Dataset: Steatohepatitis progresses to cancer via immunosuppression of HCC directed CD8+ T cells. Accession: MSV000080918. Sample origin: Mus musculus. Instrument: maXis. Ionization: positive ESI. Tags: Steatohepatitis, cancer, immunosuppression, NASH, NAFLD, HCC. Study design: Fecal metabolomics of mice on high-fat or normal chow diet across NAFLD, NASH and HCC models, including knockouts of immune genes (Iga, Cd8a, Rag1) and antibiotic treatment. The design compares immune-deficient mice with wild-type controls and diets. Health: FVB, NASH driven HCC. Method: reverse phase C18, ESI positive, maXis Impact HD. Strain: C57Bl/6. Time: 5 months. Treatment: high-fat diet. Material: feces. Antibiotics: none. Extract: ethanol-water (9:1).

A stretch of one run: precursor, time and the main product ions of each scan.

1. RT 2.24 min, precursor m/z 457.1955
201.0504 / 21, 291.0677 / 25, 323.0918 / 39, 324.0918 / 21, 378.0982 / 33,
394.1635 / 22, 422.1620 / 20, 437.1669 / 75, 439.1932 / 40, 457.1958 / 100

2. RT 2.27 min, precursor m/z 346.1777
129.1023 / 9, 156.0766 / 8, 204.1761 / 11, 215.0942 / 10, 232.0788 / 8,
247.1324 / 10, 267.2074 / 12, 327.1693 / 9, 344.1787 / 19, 346.1730 / 100

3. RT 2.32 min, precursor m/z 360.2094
86.0979 / 25, 116.0694 / 58, 123.0453 / 29, 201.1211 / 100, 217.0816 / 24,
229.1203 / 86, 243.1339 / 46, 261.1478 / 51, 320.1667 / 29, 358.2152 / 29

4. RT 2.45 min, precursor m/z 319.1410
116.0743 / 16, 125.0955 / 100, 143.1036 / 36, 147.0799 / 18, 149.0578 / 25,
173.0909 / 20, 255.1021 / 39, 272.1465 / 18, 317.1870 / 22, 319.1396 / 28

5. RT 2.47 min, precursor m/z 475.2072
215.1433 / 21, 308.0710 / 34, 319.0614 / 11, 323.0895 / 28, 341.1038 / 36,
351.0859 / 51, 455.1718 / 12, 473.1994 / 17, 473.2814 / 15, 475.2075 / 100

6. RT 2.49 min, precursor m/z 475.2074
86.0982 / 40, 116.0705 / 22, 147.0723 / 19, 156.0786 / 19, 203.0475 / 23,
308.0674 / 27, 341.0983 / 29, 351.0825 / 72, 473.2661 / 20, 475.2077 / 100

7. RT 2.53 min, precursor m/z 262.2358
116.0707 / 6, 127.0320 / 6, 137.0710 / 5, 149.0630 / 7, 182.1083 / 6,
183.1624 / 7, 197.0975 / 7, 234.0709 / 9, 240.0955 / 7, 262.2367 / 100

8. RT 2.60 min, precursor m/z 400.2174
116.0697 / 12, 117.0792 / 6, 159.0902 / 7, 205.0827 / 8, 207.1108 / 8,
231.1657 / 10, 364.1961 / 7, 398.0481 / 6, 398.1722 / 7, 400.2212 / 100

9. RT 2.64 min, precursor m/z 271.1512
86.0984 / 26, 104.0687 / 12, 196.0610 / 13, 213.1120 / 16, 220.1370 / 12,
226.2621 / 13, 235.1323 / 11, 243.1027 / 15, 247.1096 / 11, 271.1501 / 100

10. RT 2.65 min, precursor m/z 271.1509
195.8708 / 11, 221.0910 / 9, 224.1240 / 10, 229.0329 / 11, 249.0793 / 10,
252.0495 / 10, 253.1064 / 11, 264.1487 / 9, 267.0318 / 9, 271.1499 / 100

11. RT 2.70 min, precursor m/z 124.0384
92.0727 / 8, 124.0381 / 100

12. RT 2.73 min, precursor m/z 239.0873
110.0732 / 11, 187.1047 / 11, 192.0794 / 10, 193.0991 / 7, 193.1201 / 7,
199.0080 / 7, 203.0918 / 7, 219.0378 / 8, 221.1500 / 12, 239.0875 / 100

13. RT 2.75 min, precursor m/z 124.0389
123.0197 / 7, 123.0520 / 19, 124.0383 / 100, 124.0698 / 9, 124.0930 / 7

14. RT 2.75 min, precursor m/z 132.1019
86.0977 / 100, 87.0980 / 13, 113.9681 / 20, 132.1029 / 60

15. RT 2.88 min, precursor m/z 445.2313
137.0564 / 50, 138.0613 / 12, 177.0544 / 100, 181.0838 / 15, 229.1538 / 11,
231.1471 / 21, 330.1482 / 12, 357.1303 / 21, 443.2198 / 20, 445.2318 / 64

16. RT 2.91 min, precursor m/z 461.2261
89.1041 / 22, 120.0783 / 18, 137.0591 / 32, 217.0506 / 17, 229.1539 / 58,
231.1724 / 18, 245.1851 / 25, 285.1134 / 23, 459.2625 / 29, 461.2266 / 100

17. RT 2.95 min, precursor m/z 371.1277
148.0759 / 52, 166.0858 / 100, 221.0937 / 18, 254.1507 / 17, 273.1640 / 16,
291.1706 / 40, 292.1674 / 16, 307.0592 / 20, 369.1817 / 25, 371.1324 / 20

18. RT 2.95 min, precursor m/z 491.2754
145.0612 / 67, 197.0727 / 15, 201.1229 / 19, 213.1233 / 18, 263.1387 / 36,
385.1246 / 17, 425.1023 / 13, 471.2274 / 19, 489.2140 / 17, 491.2745 / 100

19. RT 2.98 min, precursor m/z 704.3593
120.0795 / 51, 180.1004 / 31, 229.1529 / 51, 293.1492 / 26, 301.1502 / 25,
323.0898 / 26, 348.1584 / 26, 399.1246 / 34, 476.2143 / 72, 704.3580 / 100

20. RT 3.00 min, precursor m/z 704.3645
120.0818 / 59, 165.1028 / 48, 177.0531 / 31, 201.0838 / 33, 229.1525 / 52,
276.1316 / 40, 399.1223 / 100, 476.2235 / 40, 482.2284 / 31, 704.3612 / 97

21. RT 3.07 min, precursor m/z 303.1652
121.0671 / 13, 124.0740 / 19, 133.0651 / 23, 147.0807 / 19, 173.0930 / 19,
180.1009 / 100, 191.1083 / 12, 251.1630 / 13, 287.1315 / 17, 301.1136 / 13

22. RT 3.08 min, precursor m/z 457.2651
86.0983 / 35, 91.0569 / 23, 116.0740 / 24, 213.1324 / 23, 215.1379 / 100,
243.1361 / 35, 324.1803 / 30, 342.2001 / 87, 434.1942 / 23, 457.2693 / 52

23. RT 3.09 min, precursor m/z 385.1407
86.0982 / 4, 116.0749 / 4, 121.0876 / 4, 124.0747 / 5, 180.1003 / 72,
181.1025 / 7, 245.1278 / 6, 303.1683 / 100, 304.1706 / 18, 305.1696 / 3

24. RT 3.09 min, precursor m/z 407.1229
116.0707 / 11, 136.0763 / 14, 146.0596 / 20, 202.0815 / 81, 291.1927 / 12,
325.1523 / 100, 326.1536 / 14, 327.2154 / 12, 405.1870 / 17, 405.2287 / 18

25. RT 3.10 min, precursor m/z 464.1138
218.0480 / 19, 236.0573 / 45, 254.0648 / 30, 341.1151 / 27, 359.1297 / 43,
377.1370 / 100, 378.1400 / 17, 441.1010 / 64, 443.1062 / 28, 462.2072 / 32

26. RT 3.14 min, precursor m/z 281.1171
86.0987 / 23, 131.0469 / 20, 133.0644 / 25, 161.0623 / 16, 175.0302 / 19,
197.8855 / 16, 219.1346 / 35, 239.1080 / 28, 261.0382 / 16, 281.1166 / 100

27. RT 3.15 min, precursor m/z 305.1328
120.0791 / 6, 124.0748 / 6, 147.1141 / 5, 162.0901 / 5, 180.1012 / 37,
181.1050 / 7, 271.2086 / 10, 287.1288 / 8, 303.1657 / 22, 305.1342 / 100

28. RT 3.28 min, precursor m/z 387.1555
134.0959 / 8, 135.1015 / 7, 180.1009 / 100, 260.0605 / 6, 303.1706 / 26,
304.1788 / 9, 305.1797 / 10, 373.1243 / 6, 385.1754 / 8, 385.2154 / 9

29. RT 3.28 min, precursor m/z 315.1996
121.0617 / 50, 126.0904 / 20, 137.0588 / 46, 138.0896 / 100, 146.0609 / 29,
255.1667 / 22, 281.1701 / 28, 286.1534 / 21, 299.1527 / 22, 313.1149 / 35

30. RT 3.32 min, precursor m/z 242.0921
137.0584 / 16, 156.0751 / 3, 160.9864 / 4, 167.0327 / 3, 179.0008 / 3,
197.0051 / 5, 210.0162 / 3, 211.0216 / 3, 223.1341 / 5, 242.0923 / 100

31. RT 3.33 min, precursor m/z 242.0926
122.0368 / 3, 137.0583 / 16, 179.0003 / 10, 197.0093 / 6, 198.0170 / 3,
198.0771 / 5, 211.0235 / 3, 211.7903 / 4, 234.0407 / 4, 242.0941 / 100

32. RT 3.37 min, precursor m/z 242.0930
137.0619 / 16, 160.9897 / 8, 176.0646 / 8, 177.1269 / 9, 179.0746 / 6,
183.0760 / 6, 215.0278 / 7, 219.9973 / 8, 231.1099 / 7, 242.0916 / 100

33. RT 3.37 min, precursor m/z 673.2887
285.1573 / 5, 343.1640 / 26, 344.1719 / 63, 345.1740 / 8, 383.1229 / 3,
469.2533 / 5, 548.2055 / 8, 549.2033 / 5, 671.2810 / 3, 673.2902 / 100

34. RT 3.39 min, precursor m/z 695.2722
129.1012 / 15, 343.1569 / 13, 344.1719 / 17, 345.1775 / 13, 405.1098 / 12,
405.1530 / 12, 467.2166 / 17, 570.1890 / 33, 571.1938 / 12, 695.2679 / 100

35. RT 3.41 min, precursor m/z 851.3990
378.0944 / 20, 379.0970 / 6, 415.2148 / 7, 420.1440 / 17, 421.1421 / 4,
437.2009 / 100, 438.1764 / 13, 438.2054 / 22, 467.2123 / 6, 808.0112 / 3

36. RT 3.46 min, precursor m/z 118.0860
101.0583 / 10, 118.0872 / 100

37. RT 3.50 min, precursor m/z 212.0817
116.0317 / 5, 116.0703 / 4, 148.0838 / 5, 163.0488 / 5, 172.9616 / 5,
183.0861 / 5, 194.0657 / 5, 203.0773 / 8, 205.0177 / 9, 212.0806 / 100

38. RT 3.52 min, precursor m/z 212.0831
149.0594 / 14, 160.0446 / 8, 179.0789 / 8, 179.1503 / 9, 191.0857 / 10,
192.0678 / 10, 198.0871 / 12, 201.0984 / 9, 205.0089 / 15, 212.0823 / 100

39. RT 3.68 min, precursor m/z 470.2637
156.0761 / 8, 166.0833 / 12, 212.1225 / 8, 286.1574 / 8, 344.1655 / 30,
345.1801 / 59, 346.1805 / 15, 468.2487 / 35, 468.3071 / 28, 470.2639 / 100

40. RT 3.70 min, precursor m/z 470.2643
156.0732 / 26, 166.0874 / 12, 278.2112 / 10, 285.1609 / 19, 344.1705 / 21,
345.1788 / 41, 467.2050 / 10, 468.2480 / 19, 468.3057 / 52, 470.2650 / 100

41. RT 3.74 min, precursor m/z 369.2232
85.0656 / 12, 158.1050 / 10, 172.1310 / 10, 211.1498 / 12, 270.1107 / 14,
333.2011 / 10, 353.1028 / 11, 353.2426 / 13, 367.2075 / 100, 369.2217 / 71

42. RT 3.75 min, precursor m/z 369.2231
158.0899 / 12, 190.0877 / 12, 225.0427 / 13, 270.1075 / 17, 289.1802 / 14,
301.1357 / 13, 350.1213 / 13, 367.1618 / 66, 367.2090 / 70, 369.2243 / 100

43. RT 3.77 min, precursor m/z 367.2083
155.1139 / 9, 177.0678 / 10, 179.0683 / 9, 262.1260 / 7, 270.1088 / 34,
313.2134 / 9, 365.0972 / 8, 365.1461 / 16, 365.2021 / 13, 367.2080 / 100

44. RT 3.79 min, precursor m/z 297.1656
139.0376 / 17, 177.0959 / 16, 179.1387 / 14, 189.1141 / 32, 243.1295 / 16,
251.2313 / 17, 268.0880 / 20, 277.2178 / 27, 281.1754 / 24, 297.1664 / 100

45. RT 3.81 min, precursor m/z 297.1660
125.0970 / 11, 185.1309 / 15, 225.0748 / 9, 229.1457 / 11, 236.1477 / 9,
241.0218 / 9, 248.1408 / 15, 259.9449 / 8, 279.1595 / 10, 297.1653 / 100

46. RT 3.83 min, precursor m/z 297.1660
109.0746 / 9, 119.0852 / 14, 135.1251 / 9, 177.1238 / 11, 179.1414 / 10,
211.0881 / 11, 222.0861 / 10, 245.1246 / 9, 277.2245 / 10, 297.1628 / 100

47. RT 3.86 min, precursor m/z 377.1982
125.0947 / 30, 135.1157 / 32, 151.1155 / 34, 161.1318 / 27, 163.1108 / 32,
179.1380 / 28, 189.1149 / 35, 277.2130 / 100, 278.2253 / 28, 295.2251 / 37

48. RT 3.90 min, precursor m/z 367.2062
84.0818 / 13, 111.0418 / 12, 161.0879 / 12, 238.1049 / 12, 270.1103 / 18,
295.2071 / 17, 333.1312 / 13, 351.2076 / 13, 365.1978 / 55, 367.2059 / 100

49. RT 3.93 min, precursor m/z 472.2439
180.1008 / 100, 181.1052 / 10, 303.1650 / 25, 304.1693 / 9, 347.1601 / 45,
348.1624 / 9, 351.1818 / 8, 433.1559 / 11, 451.1659 / 27, 472.2411 / 84

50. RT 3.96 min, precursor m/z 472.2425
124.0754 / 8, 180.1004 / 100, 181.1052 / 21, 247.0855 / 12, 303.1664 / 18,
347.1583 / 31, 369.1916 / 9, 451.1644 / 20, 452.1679 / 10, 472.2412 / 75

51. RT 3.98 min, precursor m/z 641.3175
285.1238 / 19, 287.1352 / 24, 345.1439 / 97, 346.1518 / 91, 347.1572 / 47,
471.2369 / 26, 472.2413 / 67, 473.2507 / 30, 639.3066 / 29, 641.3147 / 100

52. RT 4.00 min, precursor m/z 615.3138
189.0750 / 10, 202.0813 / 8, 325.1483 / 8, 365.1477 / 24, 366.1538 / 8,
490.2326 / 12, 491.2344 / 13, 593.3271 / 7, 613.2981 / 24, 615.3144 / 100

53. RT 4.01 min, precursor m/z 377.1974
151.1116 / 30, 161.1297 / 33, 163.1102 / 30, 179.1417 / 51, 209.1140 / 30,
245.1335 / 26, 277.2149 / 100, 278.2176 / 27, 295.2256 / 62, 296.2234 / 21

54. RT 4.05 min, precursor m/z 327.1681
75.0269 / 8, 93.0696 / 9, 202.0839 / 24, 255.1090 / 9, 271.1697 / 9,
276.2094 / 17, 291.2962 / 8, 298.0847 / 9, 325.1508 / 20, 327.1648 / 100

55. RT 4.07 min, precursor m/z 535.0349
183.9493 / 14, 188.0760 / 16, 201.9581 / 11, 293.9585 / 12, 302.9872 / 74,
303.9857 / 21, 311.9647 / 10, 348.9708 / 30, 349.9751 / 17, 535.0290 / 100

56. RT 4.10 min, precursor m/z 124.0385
113.9603 / 10, 124.0392 / 100

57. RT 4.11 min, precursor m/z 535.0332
188.0729 / 44, 201.9635 / 11, 302.9849 / 43, 319.9948 / 14, 348.9761 / 31,
349.9798 / 11, 532.2929 / 11, 533.0350 / 12, 533.2963 / 13, 535.0320 / 100

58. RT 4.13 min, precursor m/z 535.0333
136.0711 / 12, 188.0723 / 15, 189.0736 / 13, 302.9862 / 45, 303.9863 / 18,
323.0894 / 10, 348.9772 / 19, 355.0754 / 10, 532.2543 / 11, 535.0320 / 100

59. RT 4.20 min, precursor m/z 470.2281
128.0660 / 7, 277.2213 / 7, 345.1426 / 100, 346.1514 / 25, 454.2230 / 8,
467.2101 / 12, 467.2778 / 12, 468.2627 / 9, 468.3002 / 23, 470.2265 / 40

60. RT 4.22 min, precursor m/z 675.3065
134.0968 / 10, 137.0608 / 14, 180.0999 / 84, 181.1042 / 19, 253.1416 / 16,
383.1266 / 100, 384.1299 / 19, 470.2608 / 17, 673.2698 / 34, 675.3059 / 30
